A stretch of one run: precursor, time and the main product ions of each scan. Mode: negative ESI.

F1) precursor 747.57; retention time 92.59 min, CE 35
- 688.54,100%
- 661.55,3%

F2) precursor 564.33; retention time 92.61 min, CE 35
- 504.36,100%

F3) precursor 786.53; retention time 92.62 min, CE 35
- 699.48,100%
- 700.43,71%
- 419.33,18%
- 420.29,8%
- 283.44,7%
- 415.26,5%
- 417.30,4%
- 437.44,3%

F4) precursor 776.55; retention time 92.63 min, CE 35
- 716.44,100%
- 715.81,9%
- 688.49,3%

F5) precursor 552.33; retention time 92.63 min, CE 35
- 492.34,100%

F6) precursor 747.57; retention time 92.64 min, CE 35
- 688.67,100%
- 687.66,16%

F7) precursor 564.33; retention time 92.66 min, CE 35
- 504.35,100%

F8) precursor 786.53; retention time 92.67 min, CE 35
- 699.45,100%
- 700.46,59%
- 419.31,16%
- 283.41,7%
- 420.39,6%
- 417.24,4%
- 437.31,4%
- 415.29,3%

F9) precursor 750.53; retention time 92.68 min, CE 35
- 691.55,100%
- 690.75,17%

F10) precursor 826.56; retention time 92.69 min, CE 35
- 767.45,100%
- 766.52,89%
- 281.32,5%

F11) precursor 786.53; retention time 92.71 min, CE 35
- 699.48,100%
- 700.43,40%
- 419.35,15%
- 283.28,7%
- 437.32,4%
- 417.33,4%
- 415.25,4%
- 420.34,3%

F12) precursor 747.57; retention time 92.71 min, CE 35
- 687.59,100%

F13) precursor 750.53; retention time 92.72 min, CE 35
- 691.49,100%
- 690.68,24%

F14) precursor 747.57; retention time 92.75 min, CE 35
- 687.66,100%

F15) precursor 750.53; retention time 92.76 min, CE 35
- 691.48,100%
- 690.65,18%

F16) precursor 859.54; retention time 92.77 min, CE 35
- 579.36,100%
- 281.34,72%
- 417.34,63%
- 577.44,44%
- 279.30,32%
- 415.32,29%
- 597.34,23%
- 241.02,17%
- 297.07,14%
- 553.28,11%

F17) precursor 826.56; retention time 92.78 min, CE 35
- 767.47,100%
- 766.43,70%

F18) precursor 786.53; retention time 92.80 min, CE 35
- 699.41,100%
- 419.38,17%
- 283.31,7%
- 415.33,5%
- 437.33,5%
- 417.31,4%

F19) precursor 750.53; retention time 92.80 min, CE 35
- 690.51,100%
- 689.81,33%

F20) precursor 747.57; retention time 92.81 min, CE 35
- 687.58,100%

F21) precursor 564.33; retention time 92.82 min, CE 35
- 504.34,100%
- 505.32,33%

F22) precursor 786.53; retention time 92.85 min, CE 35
- 699.53,100%
- 419.26,17%
- 283.29,6%
- 417.36,5%
- 415.23,4%
- 279.33,3%
- 437.47,3%

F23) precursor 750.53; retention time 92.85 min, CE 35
- 690.50,100%
- 689.83,36%

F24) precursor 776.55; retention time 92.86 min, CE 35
- 717.63,100%
- 716.67,54%

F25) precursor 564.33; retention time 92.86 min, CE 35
- 504.38,100%
- 505.35,28%

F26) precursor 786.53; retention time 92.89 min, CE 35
- 699.42,100%
- 419.31,15%
- 283.42,7%
- 417.37,5%
- 415.33,4%
- 437.36,4%
- 279.38,3%

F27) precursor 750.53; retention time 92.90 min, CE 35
- 690.52,100%
- 689.78,38%

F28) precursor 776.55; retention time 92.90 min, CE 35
- 717.56,100%
- 716.48,33%

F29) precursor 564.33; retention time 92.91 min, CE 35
- 504.33,100%
- 505.32,39%

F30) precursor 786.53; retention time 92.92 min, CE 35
- 701.44,100%
- 700.33,89%
- 420.32,14%
- 419.31,9%
- 728.53,7%
- 284.43,5%
- 421.25,4%
- 418.40,4%
- 417.27,4%
- 283.32,4%

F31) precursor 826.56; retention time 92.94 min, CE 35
- 766.55,100%

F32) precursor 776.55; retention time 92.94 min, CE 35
- 717.51,100%
- 716.37,13%

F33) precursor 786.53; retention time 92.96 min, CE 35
- 700.44,100%
- 701.45,36%
- 699.64,15%
- 420.30,10%
- 419.22,8%
- 283.25,5%
- 284.31,5%
- 417.34,3%
- 416.24,3%
- 437.35,3%

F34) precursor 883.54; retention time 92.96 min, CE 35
- 579.36,100%
- 281.29,85%
- 283.29,78%
- 581.33,78%
- 419.30,74%
- 599.30,69%
- 296.91,42%
- 417.26,37%
- 597.59,36%
- 301.34,33%

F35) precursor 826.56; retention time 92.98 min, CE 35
- 766.45,100%

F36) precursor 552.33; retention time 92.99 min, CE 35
- 492.42,100%

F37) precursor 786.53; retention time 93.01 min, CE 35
- 700.48,100%
- 701.51,90%
- 699.74,21%
- 420.36,16%
- 419.26,15%
- 728.36,5%
- 421.35,5%
- 417.33,4%
- 416.38,4%
- 437.43,3%

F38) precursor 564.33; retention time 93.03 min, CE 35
- 504.36,100%
- 517.13,14%
- 281.42,5%
- 518.18,4%

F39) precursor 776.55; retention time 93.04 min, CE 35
- 716.45,100%

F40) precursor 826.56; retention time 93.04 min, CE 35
- 766.47,100%

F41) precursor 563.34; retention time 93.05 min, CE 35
- 517.20,100%
- 281.26,44%
- 253.15,6%

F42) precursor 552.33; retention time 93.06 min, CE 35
- 492.34,100%

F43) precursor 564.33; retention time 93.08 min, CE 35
- 504.41,100%
- 517.15,24%
- 281.29,8%
- 518.24,6%

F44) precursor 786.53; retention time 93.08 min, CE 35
- 699.45,100%
- 700.50,71%
- 419.26,18%
- 283.38,6%
- 420.36,5%
- 415.26,5%
- 437.38,4%
- 417.35,4%
- 279.32,3%

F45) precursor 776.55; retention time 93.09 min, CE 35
- 716.51,100%

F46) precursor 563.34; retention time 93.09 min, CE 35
- 517.13,100%
- 281.31,41%

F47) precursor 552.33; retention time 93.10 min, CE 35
- 492.31,100%

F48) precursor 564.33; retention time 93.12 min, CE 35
- 504.35,100%
- 517.16,48%
- 281.33,16%
- 518.16,7%

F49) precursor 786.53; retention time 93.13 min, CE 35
- 699.45,100%
- 700.43,36%
- 419.38,16%
- 283.35,6%
- 437.20,5%
- 417.25,4%
- 420.43,3%
- 415.31,3%

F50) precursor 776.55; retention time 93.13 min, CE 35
- 716.46,100%

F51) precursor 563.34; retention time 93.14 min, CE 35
- 517.15,100%
- 281.27,44%
- 253.14,5%

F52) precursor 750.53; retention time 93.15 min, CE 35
- 691.48,100%
- 690.48,38%
- 255.22,3%

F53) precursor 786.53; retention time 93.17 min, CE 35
- 699.46,100%
- 700.44,39%
- 419.23,16%
- 283.30,6%
- 417.34,5%
- 437.31,4%
- 415.31,4%
- 420.40,4%

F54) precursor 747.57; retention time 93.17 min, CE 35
- 687.58,100%

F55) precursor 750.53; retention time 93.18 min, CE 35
- 691.48,100%
- 690.51,31%
- 255.35,3%

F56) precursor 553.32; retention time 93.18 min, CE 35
- 492.34,100%
- 493.42,33%

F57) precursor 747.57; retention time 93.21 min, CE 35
- 687.59,100%

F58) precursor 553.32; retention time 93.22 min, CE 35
- 492.31,100%
- 493.33,36%

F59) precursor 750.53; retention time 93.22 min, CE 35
- 691.51,100%
- 690.81,31%
- 701.63,4%

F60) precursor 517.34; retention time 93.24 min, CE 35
- 281.34,100%
- 253.15,6%

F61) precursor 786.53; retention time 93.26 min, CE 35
- 699.41,100%
- 419.37,15%
- 283.32,7%
- 417.38,4%
- 415.31,3%
- 437.37,3%

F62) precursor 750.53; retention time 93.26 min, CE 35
- 690.51,100%
- 689.84,36%

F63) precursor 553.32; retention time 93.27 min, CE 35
- 492.32,100%
- 493.39,30%

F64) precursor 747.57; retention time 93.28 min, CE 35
- 687.67,100%

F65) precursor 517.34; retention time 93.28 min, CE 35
- 281.30,100%
- 253.14,7%

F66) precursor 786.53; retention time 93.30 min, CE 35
- 699.48,100%
- 419.36,15%
- 283.40,7%
- 417.35,5%
- 437.35,4%
- 415.34,4%

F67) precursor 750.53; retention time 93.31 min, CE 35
- 690.51,100%
- 689.78,39%

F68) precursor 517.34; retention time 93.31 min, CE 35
- 281.27,100%
- 253.09,7%

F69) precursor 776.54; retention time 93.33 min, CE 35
- 717.51,100%
- 716.77,32%

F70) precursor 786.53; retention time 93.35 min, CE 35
- 699.40,100%
- 419.34,17%
- 283.32,6%
- 417.24,5%
- 415.31,4%
- 437.34,4%

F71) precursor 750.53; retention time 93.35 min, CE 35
- 690.49,100%
- 689.74,28%

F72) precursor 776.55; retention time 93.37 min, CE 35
- 717.50,100%
- 716.55,49%

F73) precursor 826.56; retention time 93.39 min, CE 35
- 766.46,100%

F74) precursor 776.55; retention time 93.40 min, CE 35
- 717.47,100%
- 716.60,30%

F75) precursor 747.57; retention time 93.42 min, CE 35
- 688.62,100%
- 687.92,17%

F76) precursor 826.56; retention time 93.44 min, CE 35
- 766.46,100%

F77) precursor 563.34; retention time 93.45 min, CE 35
- 504.37,100%
- 505.30,44%
- 518.23,14%
- 519.22,4%
- 282.37,3%

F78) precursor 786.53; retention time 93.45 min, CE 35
- 700.44,100%
- 701.45,52%
- 699.49,13%
- 420.40,10%
- 419.35,9%
- 283.40,5%
- 418.49,4%
- 284.45,4%
- 415.28,3%

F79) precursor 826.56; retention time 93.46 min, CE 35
- 767.44,100%
- 766.45,38%

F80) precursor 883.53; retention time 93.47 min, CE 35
- 581.39,100%
- 579.37,97%
- 283.32,46%
- 599.36,44%
- 417.24,41%
- 419.35,41%
- 281.29,35%
- 601.34,24%
- 297.08,20%
- 597.42,18%

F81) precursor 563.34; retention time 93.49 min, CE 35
- 517.17,100%
- 281.27,46%
- 253.21,6%

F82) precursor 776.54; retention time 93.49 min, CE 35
- 716.46,100%
- 688.34,7%

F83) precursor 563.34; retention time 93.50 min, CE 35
- 504.33,100%
- 517.13,44%
- 281.29,14%
- 518.22,11%

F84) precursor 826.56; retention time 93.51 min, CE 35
- 766.47,100%

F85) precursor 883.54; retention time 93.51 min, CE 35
- 417.42,100%
- 579.37,92%
- 419.31,78%
- 283.28,72%
- 281.34,71%
- 581.42,49%
- 599.17,47%
- 303.25,35%
- 597.38,32%
- 601.28,28%

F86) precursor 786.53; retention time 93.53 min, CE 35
- 699.45,100%
- 700.45,48%
- 419.34,17%
- 283.36,6%
- 417.31,5%
- 437.31,4%
- 420.37,4%
- 415.25,4%
- 279.24,3%

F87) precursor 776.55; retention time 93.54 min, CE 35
- 716.51,100%

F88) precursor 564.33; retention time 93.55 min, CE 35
- 504.34,100%
- 517.13,27%
- 281.29,9%
- 518.13,9%

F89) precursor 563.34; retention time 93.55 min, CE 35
- 517.12,100%
- 281.29,44%
- 253.05,4%

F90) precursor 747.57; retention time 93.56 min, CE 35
- 688.64,100%
- 687.66,15%
- 661.33,5%

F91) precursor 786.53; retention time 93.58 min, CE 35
- 699.46,100%
- 700.43,61%
- 419.32,18%
- 283.30,7%
- 420.44,6%
- 417.34,6%
- 415.30,5%
- 437.46,4%

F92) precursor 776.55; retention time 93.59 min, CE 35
- 716.58,100%
- 715.92,11%
- 688.59,4%

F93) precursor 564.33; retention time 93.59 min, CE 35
- 504.36,100%
- 517.17,15%
- 281.32,7%
- 518.11,5%

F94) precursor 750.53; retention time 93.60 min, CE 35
- 691.60,100%
- 690.62,20%

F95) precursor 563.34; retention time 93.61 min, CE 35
- 517.19,100%
- 281.31,41%
- 516.55,12%
- 253.21,4%

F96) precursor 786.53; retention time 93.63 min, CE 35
- 699.47,100%
- 700.43,46%
- 419.28,16%
- 283.31,7%
- 420.38,5%
- 415.28,5%
- 417.32,5%
- 437.28,5%
- 279.30,3%

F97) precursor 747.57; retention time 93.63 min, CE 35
- 687.59,100%

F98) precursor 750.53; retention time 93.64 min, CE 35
- 691.61,100%
- 690.79,35%

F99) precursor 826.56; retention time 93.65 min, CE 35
- 767.51,100%
- 766.44,89%

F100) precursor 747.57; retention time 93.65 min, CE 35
- 688.74,100%
- 687.99,30%
- 496.51,4%

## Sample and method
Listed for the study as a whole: food metagenome, blank sample
Instrument: LTQ-FT (Thermo Fisher Scientific)
Sample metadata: organism: food metagenome; food: Bread
Title: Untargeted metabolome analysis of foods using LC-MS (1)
